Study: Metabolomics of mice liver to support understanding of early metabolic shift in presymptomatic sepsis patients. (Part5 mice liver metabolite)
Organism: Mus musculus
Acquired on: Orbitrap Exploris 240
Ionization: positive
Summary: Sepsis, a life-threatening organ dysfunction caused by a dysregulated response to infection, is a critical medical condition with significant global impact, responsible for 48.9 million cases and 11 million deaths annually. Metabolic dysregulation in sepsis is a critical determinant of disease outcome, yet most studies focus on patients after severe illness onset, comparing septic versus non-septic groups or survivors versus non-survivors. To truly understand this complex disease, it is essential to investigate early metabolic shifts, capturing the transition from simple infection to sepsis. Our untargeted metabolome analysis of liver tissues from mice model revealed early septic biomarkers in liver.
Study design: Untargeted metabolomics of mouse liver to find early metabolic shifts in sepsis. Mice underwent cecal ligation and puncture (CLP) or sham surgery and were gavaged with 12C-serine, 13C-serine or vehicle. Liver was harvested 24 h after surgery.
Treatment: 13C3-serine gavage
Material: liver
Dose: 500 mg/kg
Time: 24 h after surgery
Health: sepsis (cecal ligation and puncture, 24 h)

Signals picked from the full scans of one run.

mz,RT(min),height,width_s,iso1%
811.745,6.70,1.9e6,3,157
224.084,6.70,1.8e6,3,-
469.607,6.70,1.8e6,3,79
381.213,6.70,1.6e6,5,50
582.559,6.70,1.5e6,3,101
202.086,6.70,1.5e6,3,-
776.410,6.70,1.5e6,3,158
239.137,6.70,1.3e6,4,-
621.321,6.70,1.3e6,3,-
375.130,6.70,1.2e6,3,-
845.427,6.70,1.1e6,3,130
752.400,6.70,1.1e6,3,107
702.379,6.70,8.6e5,3,-
289.116,6.70,6.6e5,3,-
609.311,6.70,6.3e5,3,40
701.878,6.70,6.1e5,3,41
662.722,6.70,5.8e5,3,113
789.084,6.70,5.3e5,3,146
609.060,6.70,5.3e5,3,93
804.412,6.70,4.9e5,4,-
207.057,6.70,4.6e5,3,-
185.128,6.70,4.1e5,4,-
397.112,6.70,3.9e5,3,-
468.254,6.70,3.7e5,3,116
157.134,6.70,3.2e5,5,-
687.322,6.70,2.6e5,3,-
554.811,6.71,1.8e6,4,84
643.357,6.71,1.2e6,3,77
674.051,6.71,9.6e5,2,95
382.177,6.71,8.4e5,3,-
583.310,6.71,7.4e5,3,-
703.430,6.71,7.3e5,3,-
605.835,6.71,5.5e5,3,-
592.313,6.71,5.3e5,3,-
681.843,6.71,4.2e5,3,-
654.344,6.71,4.2e5,3,-
375.203,6.71,3.9e5,4,-
586.314,6.71,3.5e5,3,-
749.919,6.71,3.5e5,3,-
781.415,6.71,3.3e5,4,-
775.407,6.71,2.0e5,7,-
484.315,6.71,1.8e5,4,-
520.332,6.72,1.8e6,3,-
481.295,6.72,1.7e6,3,55
297.142,6.72,8.9e5,6,-
670.917,6.72,8.0e5,3,-
559.344,6.72,7.6e5,3,-
536.798,6.72,6.3e5,3,56
562.316,6.72,6.2e5,3,-
412.210,6.72,4.9e5,3,-
723.402,6.72,4.2e5,3,-
720.652,6.72,4.1e5,2,-
622.346,6.72,3.8e5,4,-
533.853,6.72,3.3e5,3,-
843.463,6.72,3.2e5,3,-
537.619,6.72,3.1e5,3,116
903.999,6.72,3.0e5,3,104
490.794,6.72,2.7e5,5,-
269.147,6.73,8.4e5,3,-
723.603,6.73,7.6e5,3,-
723.805,6.73,7.1e5,3,-
237.123,6.73,6.7e5,3,-
696.874,6.73,6.2e5,3,-
724.005,6.73,6.2e5,3,-
275.113,6.73,5.7e5,6,-
694.359,6.73,5.0e5,3,-
702.715,6.73,4.3e5,4,106
408.249,6.73,3.6e5,4,-
394.197,6.73,3.2e5,4,-
602.666,6.73,2.2e5,3,173
703.611,6.74,2.0e6,4,56
703.358,6.74,1.4e6,3,121
407.265,6.74,1.3e6,3,-
937.477,6.74,1.2e6,4,188
728.871,6.74,1.2e6,4,67
728.622,6.74,8.1e5,3,128
786.172,6.74,7.7e5,2,-
481.314,6.74,7.6e5,3,-
786.421,6.74,6.7e5,2,-
730.406,6.74,5.5e5,3,-
971.160,6.74,5.2e5,3,169
928.829,6.74,4.1e5,4,-
422.582,6.74,4.1e5,3,89
524.830,6.74,3.7e5,4,68
357.214,6.74,3.6e5,3,-
545.292,6.74,3.5e5,3,-
610.325,6.74,3.4e5,7,-
648.867,6.74,3.2e5,5,-
713.425,6.74,3.2e5,6,-
718.738,6.74,2.6e5,4,-
518.291,6.75,1.8e6,3,53
525.298,6.75,1.7e6,3,75
261.144,6.75,1.6e6,5,-
309.181,6.75,1.3e6,3,-
755.896,6.75,1.2e6,3,71
243.170,6.75,9.8e5,3,-
764.919,6.75,8.9e5,2,-
566.810,6.75,8.0e5,3,-
604.352,6.75,7.4e5,3,90
593.667,6.75,6.2e5,3,111
765.168,6.75,5.3e5,3,-
480.587,6.75,4.3e5,3,126
618.060,6.75,3.7e5,3,-
206.154,6.75,3.6e5,3,-
380.218,6.75,3.6e5,2,-
849.476,6.75,3.3e5,3,-
743.395,6.75,2.7e5,6,-
415.256,6.75,2.3e5,4,-
566.352,6.76,2.0e6,3,64
710.439,6.76,1.9e6,3,72
132.102,6.76,1.3e6,3,-
180.102,6.76,1.1e6,3,-
273.121,6.76,1.1e6,3,-
473.961,6.76,1.1e6,3,72
491.256,6.76,8.1e5,3,-
662.884,6.76,7.6e5,3,74
588.995,6.76,7.0e5,3,108
786.457,6.76,5.7e5,4,-
500.768,6.76,4.5e5,3,-
529.307,6.76,3.9e5,5,-
765.422,6.76,3.9e5,3,-
588.310,6.76,3.2e5,7,-
577.333,6.76,2.7e5,5,-
764.182,6.76,2.2e5,4,-
393.731,6.77,1.5e6,3,50
362.208,6.77,1.5e6,5,23
86.096,6.77,1.3e6,3,-
634.682,6.77,1.1e6,3,90
519.720,6.77,1.1e6,3,58
660.885,6.77,8.5e5,3,-
472.782,6.77,7.9e5,3,62
800.429,6.77,7.5e5,3,-
660.635,6.77,6.6e5,3,125
824.500,6.77,6.6e5,2,-
692.814,6.77,6.4e5,3,82
606.816,6.77,4.6e5,3,-
435.272,6.77,4.6e5,4,-
782.810,6.77,3.8e5,2,-
310.149,6.77,3.7e5,5,-
193.143,6.77,3.7e5,6,-
166.086,6.77,3.6e5,3,-
233.102,6.77,2.7e5,4,-
554.308,6.77,2.4e5,3,-
315.105,6.77,2.3e5,5,-
564.359,6.78,1.5e6,3,-
613.333,6.78,5.9e5,3,-
796.436,6.78,4.7e5,3,-
190.086,6.78,4.7e5,12,-
679.718,6.78,4.0e5,3,-
782.953,6.78,3.9e5,3,-
500.356,6.78,3.4e5,3,-
818.426,6.78,2.2e5,7,-
435.228,6.79,1.3e6,3,-
572.815,6.79,9.9e5,3,-
457.210,6.79,8.8e5,3,-
654.850,6.79,5.6e5,3,70
639.353,6.79,3.9e5,3,74
607.340,6.79,3.1e5,3,70
763.448,6.79,3.1e5,2,-
715.069,6.79,2.5e5,3,-
679.367,6.79,2.2e5,4,-
589.825,6.79,2.1e5,5,76
783.403,6.79,1.8e5,4,-
401.276,6.81,2.0e6,3,19
352.221,6.81,1.5e6,3,-
677.858,6.81,1.5e6,3,72
306.145,6.81,9.7e5,3,-
617.675,6.81,8.2e5,3,98
643.995,6.81,7.6e5,3,-
640.327,6.81,7.2e5,3,73
423.258,6.81,5.3e5,3,-
529.279,6.81,4.4e5,5,72
299.139,6.81,3.9e5,3,-
688.850,6.81,3.8e5,3,54
716.248,6.81,3.8e5,3,-
531.807,6.81,3.6e5,3,-
522.306,6.81,3.3e5,3,-
490.281,6.81,3.1e5,3,-
707.051,6.81,3.0e5,5,-
213.160,6.81,2.9e5,3,-
646.369,6.81,2.2e5,3,-
835.956,6.81,1.8e5,3,-
847.468,6.82,1.4e6,3,106
565.315,6.82,8.5e5,3,112
835.454,6.82,6.7e5,3,-
835.287,6.82,6.6e5,3,-
716.388,6.82,4.7e5,3,-
632.378,6.82,3.6e5,3,-
835.620,6.82,3.4e5,3,-
340.163,6.82,3.1e5,4,-
681.707,6.82,2.9e5,3,-
754.397,6.82,2.4e5,3,-
839.474,6.83,1.5e6,3,94
608.385,6.83,9.6e5,3,-
773.422,6.83,5.7e5,3,-
249.127,6.83,4.2e5,3,-
567.312,6.83,3.4e5,3,44
673.992,6.83,3.0e5,3,-
710.915,6.83,2.9e5,3,-
803.587,6.83,2.5e5,4,-
